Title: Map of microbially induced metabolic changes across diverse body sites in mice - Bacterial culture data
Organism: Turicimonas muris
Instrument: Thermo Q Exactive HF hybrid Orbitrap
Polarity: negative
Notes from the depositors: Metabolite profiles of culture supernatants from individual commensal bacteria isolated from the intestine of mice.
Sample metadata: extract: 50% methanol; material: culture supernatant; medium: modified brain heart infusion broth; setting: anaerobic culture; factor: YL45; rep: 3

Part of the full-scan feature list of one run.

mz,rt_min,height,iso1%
350.090,5.44,2.1e4,-
455.070,5.44,1.4e4,-
273.001,5.44,1.4e4,-
339.999,5.44,1.4e4,-
334.116,5.44,1.3e4,-
361.135,5.44,1.3e4,-
381.113,5.44,1.2e4,-
599.219,5.44,1.2e4,-
536.174,5.44,1.1e4,-
155.082,5.45,1.1e5,6
421.132,5.45,7.7e4,-
200.069,5.45,6.0e4,10
298.996,5.45,5.5e4,-
345.001,5.45,5.3e4,-
283.032,5.45,5.3e4,-
257.030,5.45,4.9e4,-
326.983,5.45,4.2e4,-
345.092,5.45,4.2e4,-
221.053,5.45,3.9e4,-
203.818,5.45,3.2e4,-
401.129,5.45,3.1e4,-
306.069,5.45,2.9e4,-
197.807,5.45,2.5e4,-
311.085,5.45,2.5e4,-
161.056,5.45,2.3e4,-
293.994,5.45,2.1e4,-
359.912,5.45,1.9e4,-
195.810,5.45,1.8e4,-
259.027,5.45,1.6e4,-
560.234,5.45,1.4e4,-
199.804,5.45,1.3e4,-
254.991,5.45,1.1e4,-
180.813,5.46,5.2e4,-
335.046,5.46,3.6e4,-
171.040,5.46,3.4e4,-
328.113,5.46,1.9e4,-
629.265,5.46,1.8e4,-
268.752,5.48,8.6e4,-
330.111,5.48,7.2e4,16
180.812,5.48,5.3e4,-
331.103,5.48,4.6e4,26
272.748,5.48,3.4e4,-
260.915,5.48,2.4e4,-
118.050,5.48,2.4e4,-
99.008,5.48,2.3e4,-
226.760,5.48,1.9e4,-
344.145,5.48,1.8e4,-
182.810,5.48,1.7e4,-
206.788,5.48,1.3e4,-
89.040,5.48,1.1e4,-
224.762,5.49,9.6e4,-
203.819,5.49,8.6e4,-
258.981,5.49,7.6e4,-
220.766,5.49,6.0e4,-
328.150,5.49,4.2e4,14
204.790,5.49,2.3e4,-
443.249,5.49,2.0e4,-
443.140,5.49,1.6e4,-
146.906,5.49,1.1e4,-
356.127,5.50,9.2e4,17
274.056,5.50,8.7e4,12
260.979,5.50,8.3e4,-
391.207,5.50,2.1e4,-
191.931,5.50,1.4e4,-
171.029,5.50,1.4e4,-
208.786,5.50,1.2e4,-
505.165,5.50,1.1e4,-
265.043,5.51,3.8e4,-
369.176,5.51,1.9e4,-
290.102,5.51,1.4e4,-
385.012,5.51,1.2e4,-
87.023,5.52,6.1e4,-
162.838,5.53,7.9e4,-
160.841,5.53,7.9e4,-
309.069,5.53,6.4e4,13
139.984,5.53,5.3e4,-
183.847,5.53,4.1e4,-
341.063,5.53,3.7e4,-
164.835,5.53,2.0e4,-
185.844,5.53,2.0e4,-
287.087,5.53,1.8e4,-
260.022,5.53,1.5e4,-
368.082,5.53,1.4e4,-
87.002,5.53,1.3e4,-
393.102,5.55,1.1e5,15
199.021,5.55,5.6e4,-
190.949,5.55,3.2e4,-
390.102,5.55,2.3e4,-
87.002,5.55,2.2e4,-
322.072,5.55,1.9e4,-
271.129,5.55,1.4e4,-
188.916,5.55,1.2e4,-
387.010,5.55,1.2e4,-
449.107,5.55,1.1e4,-
234.938,5.56,1.1e5,-
87.024,5.56,8.8e4,-
287.123,5.56,7.9e4,10
227.936,5.56,7.4e4,-
147.011,5.56,2.6e4,-
270.145,5.56,2.5e4,-
146.959,5.56,2.4e4,-
366.090,5.56,2.0e4,-
385.150,5.56,1.7e4,-
311.048,5.56,1.6e4,-
566.280,5.56,1.5e4,-
192.944,5.56,1.4e4,-
190.887,5.56,1.4e4,-
358.072,5.56,1.3e4,-
353.168,5.57,5.4e4,20
331.186,5.57,4.3e4,-
236.934,5.57,4.2e4,-
423.233,5.57,4.2e4,20
328.186,5.57,4.0e4,-
311.157,5.57,3.7e4,-
526.232,5.57,2.3e4,-
388.171,5.57,1.8e4,-
279.147,5.57,1.7e4,-
387.105,5.57,1.2e4,-
196.072,5.58,4.1e4,-
503.212,5.58,2.7e4,-
188.933,5.58,2.1e4,-
373.113,5.58,2.1e4,30
386.155,5.58,1.7e4,-
230.959,5.58,1.4e4,-
214.978,5.58,1.2e4,-
272.953,5.58,1.1e4,-
318.959,5.59,5.1e4,13
278.944,5.59,5.1e4,-
285.081,5.59,4.1e4,-
342.935,5.59,3.1e4,-
250.059,5.59,3.0e4,-
225.087,5.59,2.9e4,-
238.032,5.59,2.1e4,-
194.996,5.59,1.5e4,-
232.959,5.59,1.4e4,-
299.098,5.59,1.3e4,-
254.964,5.59,1.2e4,-
105.019,5.60,1.0e5,-
316.959,5.60,4.5e4,-
83.025,5.60,4.0e4,-
390.124,5.60,1.9e4,-
111.020,5.60,1.8e4,-
384.946,5.60,1.7e4,-
430.254,5.60,1.5e4,-
110.035,5.61,1.5e4,-
86.993,5.62,8.1e4,-
392.142,5.62,5.8e4,-
87.012,5.62,2.5e4,-
87.004,5.62,2.0e4,-
386.946,5.62,1.5e4,-
329.134,5.62,1.5e4,-
406.137,5.62,1.4e4,-
215.016,5.62,1.4e4,-
160.941,5.62,1.1e4,-
82.946,5.63,2.1e4,-
322.977,5.63,1.3e4,-
307.003,5.64,7.0e4,15
259.092,5.64,3.9e4,-
87.015,5.64,2.5e4,-
87.003,5.64,2.4e4,-
306.998,5.64,2.2e4,-
130.929,5.64,1.6e4,-
308.995,5.64,1.6e4,-
84.943,5.64,1.4e4,-
101.980,5.64,1.2e4,-
86.994,5.65,1.1e5,-
342.165,5.65,9.4e4,15
264.993,5.65,7.5e4,-
87.014,5.65,2.6e4,-
87.026,5.65,2.2e4,-
188.933,5.65,1.9e4,-
86.792,5.65,1.2e4,-
87.226,5.65,1.1e4,-
190.017,5.67,5.2e4,-
226.799,5.67,5.1e4,-
291.097,5.67,4.1e4,16
227.078,5.67,2.6e4,-
482.111,5.67,2.6e4,-
87.015,5.67,2.2e4,-
372.139,5.67,2.1e4,-
344.936,5.67,1.4e4,-
374.990,5.67,1.3e4,-
112.040,5.67,1.2e4,-
394.121,5.67,1.2e4,-
85.012,5.67,1.1e4,-
146.964,5.68,3.8e4,-
456.208,5.68,3.7e4,-
227.048,5.68,3.6e4,-
188.056,5.68,3.5e4,-
404.169,5.68,2.6e4,-
453.208,5.68,2.3e4,-
315.093,5.68,2.0e4,-
414.197,5.68,1.5e4,-
295.923,5.68,1.2e4,-
273.144,5.68,1.2e4,-
138.859,5.68,1.2e4,-
425.202,5.69,5.6e4,19
376.150,5.69,3.6e4,-
368.192,5.69,2.1e4,-
217.047,5.70,3.3e4,-
